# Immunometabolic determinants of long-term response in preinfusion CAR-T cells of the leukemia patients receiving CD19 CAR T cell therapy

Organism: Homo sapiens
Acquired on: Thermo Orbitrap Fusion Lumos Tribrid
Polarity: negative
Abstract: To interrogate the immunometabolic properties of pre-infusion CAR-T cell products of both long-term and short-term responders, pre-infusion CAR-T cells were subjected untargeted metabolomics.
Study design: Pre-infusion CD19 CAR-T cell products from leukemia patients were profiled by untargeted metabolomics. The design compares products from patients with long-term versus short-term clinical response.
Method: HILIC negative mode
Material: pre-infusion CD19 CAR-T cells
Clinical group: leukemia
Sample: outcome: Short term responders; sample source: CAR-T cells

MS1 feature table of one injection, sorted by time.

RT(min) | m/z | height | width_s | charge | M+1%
0.03 | 346.872 | 2.5e5 | 2 | - | -
0.03 | 146.908 | 2.2e5 | 4 | - | -
0.03 | 348.870 | 1.8e5 | 3 | - | -
0.03 | 249.970 | 1.2e5 | 5 | - | -
0.03 | 148.907 | 1.2e5 | 3 | - | -
0.04 | 136.892 | 3.1e5 | 34 | - | -
0.04 | 201.907 | 3.0e5 | 4 | - | -
0.04 | 139.999 | 2.8e5 | 6 | - | -
0.04 | 72.009 | 2.8e5 | 8 | - | -
0.04 | 127.897 | 2.6e5 | 4 | - | -
0.04 | 129.019 | 2.3e5 | 46 | - | -
0.04 | 160.911 | 2.3e5 | 41 | - | -
0.04 | 162.914 | 1.4e5 | 3 | - | -
0.04 | 87.045 | 1.4e5 | 5 | - | -
0.04 | 86.025 | 1.1e5 | 9 | - | -
0.04 | 96.009 | 1.0e5 | 37 | - | -
0.04 | 182.009 | 9.2e4 | 7 | - | -
0.04 | 129.092 | 7.5e4 | 10 | - | -
0.04 | 206.959 | 6.4e4 | 3 | - | -
0.04 | 256.236 | 5.9e4 | 6 | - | -
0.04 | 180.957 | 5.3e4 | 3 | - | -
0.04 | 156.912 | 4.8e4 | 4 | - | -
0.04 | 130.015 | 4.4e4 | 18 | - | -
0.04 | 136.999 | 4.1e4 | 16 | - | -
0.04 | 237.865 | 3.7e4 | 34 | - | -
0.04 | 136.015 | 3.5e4 | 10 | - | -
0.04 | 164.021 | 3.1e4 | 5 | - | -
0.05 | 88.004 | 3.3e5 | 10 | - | -
0.05 | 202.061 | 2.9e5 | 12 | - | -
0.05 | 101.061 | 2.1e5 | 7 | - | -
0.05 | 129.031 | 1.4e5 | 53 | - | -
0.05 | 85.029 | 1.2e5 | 23 | - | -
0.05 | 289.087 | 1.1e5 | 3 | - | -
0.05 | 257.947 | 1.0e5 | 34 | - | -
0.05 | 160.868 | 8.3e4 | 8 | - | -
0.05 | 96.970 | 8.3e4 | 13 | - | -
0.05 | 291.989 | 7.7e4 | 10 | - | -
0.05 | 284.268 | 6.6e4 | 5 | - | -
0.05 | 149.905 | 6.6e4 | 6 | - | -
0.05 | 89.814 | 6.1e4 | 18 | - | -
